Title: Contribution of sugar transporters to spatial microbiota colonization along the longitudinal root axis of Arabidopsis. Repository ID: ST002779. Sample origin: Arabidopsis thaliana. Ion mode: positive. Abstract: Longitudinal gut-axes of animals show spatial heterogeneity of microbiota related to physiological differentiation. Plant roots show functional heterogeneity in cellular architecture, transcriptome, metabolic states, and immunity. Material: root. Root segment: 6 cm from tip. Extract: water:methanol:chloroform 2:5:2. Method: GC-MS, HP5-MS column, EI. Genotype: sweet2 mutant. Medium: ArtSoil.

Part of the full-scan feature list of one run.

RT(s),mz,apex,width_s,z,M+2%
570,83.1,5.2e4,1,-,-
570,87.1,4.1e4,1,1,21
570,201.2,3.4e4,1,1,3
570,85.1,3.3e4,2,-,-
570,114.1,3.3e4,1,-,-
570,84.1,3.1e4,2,-,-
570,96.1,2.2e4,2,-,-
570,70.1,2.1e4,2,-,-
570,110.1,2.1e4,1,-,-
570,95.1,2.1e4,2,-,-
570,82.1,1.8e4,1,-,-
576,193.1,2.4e4,2,1,7
576,149.0,2.0e4,2,1,11
576,119.0,1.6e4,2,1,-
576,204.1,1.6e5,2,1,9
576,218.1,8.9e4,2,1,9
576,73.1,6.5e4,2,1,-
576,100.0,1.9e4,2,-,-
576,188.1,1.6e4,2,-,-
579,156.1,2.2e4,1,1,6
589,73.1,2.4e4,3,-,-
590,201.1,3.1e4,1,1,7
590,145.1,1.4e4,2,-,-
594,117.1,4.7e4,2,1,6
594,73.1,8.0e4,2,1,-
594,218.1,7.8e4,2,-,-
594,219.1,7.6e4,2,1,11
594,291.1,3.0e4,2,-,-
594,101.1,2.1e4,1,-,-
594,292.1,1.9e4,2,-,-
594,128.1,1.6e4,2,-,-
594,71.1,3.3e4,2,-,-
594,85.1,2.5e4,2,1,25
599,73.1,6.9e4,2,1,-
600,221.1,1.0e5,1,1,14
600,281.0,3.7e4,2,1,26
600,355.1,2.1e4,2,1,23
600,267.0,2.1e4,1,1,19
602,145.1,1.7e4,1,-,-
602,72.1,1.3e4,2,-,-
602,201.1,3.8e4,2,1,6
604,220.1,1.3e4,2,1,11
613,73.1,2.4e4,3,-,-
613,160.1,1.6e4,2,1,7
628,243.1,2.3e4,2,1,11
646,155.1,2.0e4,2,1,7
653,327.0,1.7e4,2,1,25
653,281.0,4.8e4,2,1,18
653,415.1,1.5e4,2,1,27
655,73.1,6.9e4,3,1,-
655,233.1,2.7e4,2,1,11
655,245.1,1.6e4,2,1,12
655,148.0,1.5e4,5,-,-
655,133.0,1.3e4,2,-,-
661,174.1,1.5e4,3,1,10
661,73.1,4.7e4,2,1,-
661,117.1,3.2e4,2,1,9
661,116.0,1.9e4,2,-,-
666,109.1,1.4e4,2,1,-
666,159.1,1.7e5,2,1,5
666,73.1,1.1e5,2,1,-
666,83.1,1.0e5,2,1,3
666,97.1,9.6e4,2,1,6
666,155.1,9.5e4,2,1,5
666,75.0,7.0e4,2,1,-
666,216.1,6.0e4,2,1,6
666,143.0,5.4e4,2,1,25
666,245.1,5.3e4,2,1,7
666,215.1,5.2e4,2,-,-
666,69.0,4.3e4,2,-,-
666,117.0,3.9e4,2,1,9
666,139.1,3.7e4,2,1,25
666,213.1,2.5e4,2,1,-
666,125.1,2.5e4,2,1,-
666,231.1,2.3e4,2,1,7
666,111.1,2.3e4,2,1,-
666,127.1,1.9e4,2,-,-
666,129.0,1.8e4,2,-,-
666,229.1,1.4e4,2,1,-
674,217.0,1.2e4,2,-,-
674,100.1,1.8e4,2,1,-
675,232.1,1.1e5,2,1,9
675,218.1,2.2e4,2,1,9
675,73.1,8.6e4,3,1,-
676,230.1,1.8e4,2,1,-
676,156.1,2.2e5,2,1,5
676,258.1,2.3e4,2,1,10
677,84.0,1.4e4,2,-,-
679,174.1,1.5e5,2,1,8
679,304.2,4.7e4,2,1,16
679,73.0,4.4e4,2,-,-
683,157.0,1.9e4,2,1,-
683,115.1,1.3e4,2,-,-
683,69.0,1.2e4,40,-,-
683,73.1,6.2e4,2,1,-
683,173.1,6.2e4,2,1,7
683,97.1,5.0e4,2,1,19
683,155.1,4.6e4,2,1,-
683,117.0,3.4e4,2,1,8
683,229.1,2.2e4,2,1,-
683,83.1,2.1e4,2,-,-
683,159.1,2.0e4,2,1,7
683,231.1,1.8e4,2,1,7
683,213.1,1.6e4,2,1,30
683,111.1,1.5e4,2,1,29
683,245.1,2.0e4,2,1,6
684,314.1,1.6e4,2,1,16
688,263.2,3.1e5,2,1,6
688,73.1,5.8e4,2,1,-
688,278.2,5.0e4,2,1,7
690,239.0,2.4e4,1,1,11
697,207.0,1.8e4,2,1,16
697,221.1,4.6e4,2,1,14
701,217.1,2.7e4,2,1,9
707,363.1,1.8e4,2,1,6
707,383.2,2.1e4,2,1,11
708,148.1,2.2e5,2,1,1
708,174.1,1.0e5,2,1,5
708,133.1,2.0e4,2,-,-
722,73.0,4.1e4,2,-,-
722,342.1,4.5e4,2,1,17
722,239.0,3.4e4,2,1,10
730,73.0,3.4e4,3,-,-
731,246.1,7.2e4,2,1,10
731,128.1,1.6e4,2,-,-
731,156.1,1.5e4,2,1,17
741,174.1,1.3e4,2,1,-
743,117.0,1.5e4,2,1,-
743,257.2,1.4e4,2,1,7
750,355.1,1.7e4,2,1,24
760,73.1,3.8e4,3,-,-
760,116.1,1.9e4,2,-,-
760,231.1,1.8e4,2,1,10
760,141.1,1.3e4,2,-,-
769,103.0,1.5e4,3,1,-
769,217.1,1.4e4,3,1,12
771,173.1,1.7e4,2,1,9
775,277.2,2.3e4,2,1,-
778,97.1,1.6e4,3,-,-
781,100.1,3.1e4,2,-,-
782,73.1,8.2e4,2,1,-
782,129.0,1.5e4,1,-,-
782,204.1,8.4e4,1,1,10
782,217.1,8.1e4,1,1,10
782,333.2,2.1e4,1,1,16
782,191.1,1.6e4,1,1,13
782,189.0,1.4e4,1,-,-
784,242.2,1.3e4,2,-,-
784,221.1,1.7e4,2,1,15
795,149.0,1.6e4,3,1,8
795,217.1,2.1e5,2,1,11
795,147.0,1.6e5,3,-,-
795,73.1,1.5e5,2,1,-
795,205.1,1.1e5,2,1,14
795,319.2,8.6e4,2,1,15
795,103.0,8.1e4,2,1,5
795,129.0,5.1e4,2,1,25
795,189.1,4.2e4,2,1,-
795,204.1,3.7e4,2,-,-
795,117.0,3.1e4,2,1,10
795,133.0,2.0e4,2,-,-
795,191.1,1.9e4,2,1,11
795,203.1,1.5e4,2,-,-
795,332.1,1.5e4,2,1,18
795,307.1,5.9e4,2,1,14
795,277.1,1.8e4,2,1,19
795,243.1,1.6e4,2,1,14
805,117.0,1.8e4,3,1,11
810,171.0,1.4e4,2,1,-
810,243.1,1.3e4,2,1,-
811,217.1,2.2e4,3,-,-
811,205.1,2.0e4,2,1,-
812,299.1,1.2e4,2,1,-
813,128.0,1.5e4,2,-,-
813,156.1,1.7e5,2,1,5
813,155.1,9.2e4,2,-,-
813,245.1,4.9e4,2,1,11
813,203.1,2.1e4,2,-,-
814,131.0,1.7e4,3,-,-
814,133.0,1.5e4,3,-,-
814,73.1,1.5e5,3,1,-
814,149.0,1.6e4,3,1,9
814,217.1,3.1e5,2,1,10
814,232.1,3.3e4,2,1,10
814,257.1,1.3e4,2,-,-
815,450.2,2.7e4,1,1,21
815,191.1,2.0e4,2,1,14
815,305.1,1.8e4,1,1,17
821,295.1,3.8e4,1,1,12
829,214.1,5.3e4,3,1,3
829,77.0,4.6e4,3,-,-
829,121.0,4.5e4,3,1,-
829,120.0,4.2e4,3,-,-
829,91.0,1.6e4,3,-,-
829,93.1,1.3e4,3,-,-
840,73.0,5.0e4,3,1,-
840,375.1,1.6e4,2,1,15
840,363.2,1.4e4,2,1,20
841,273.1,6.6e4,2,1,10
841,347.1,1.6e4,2,1,20
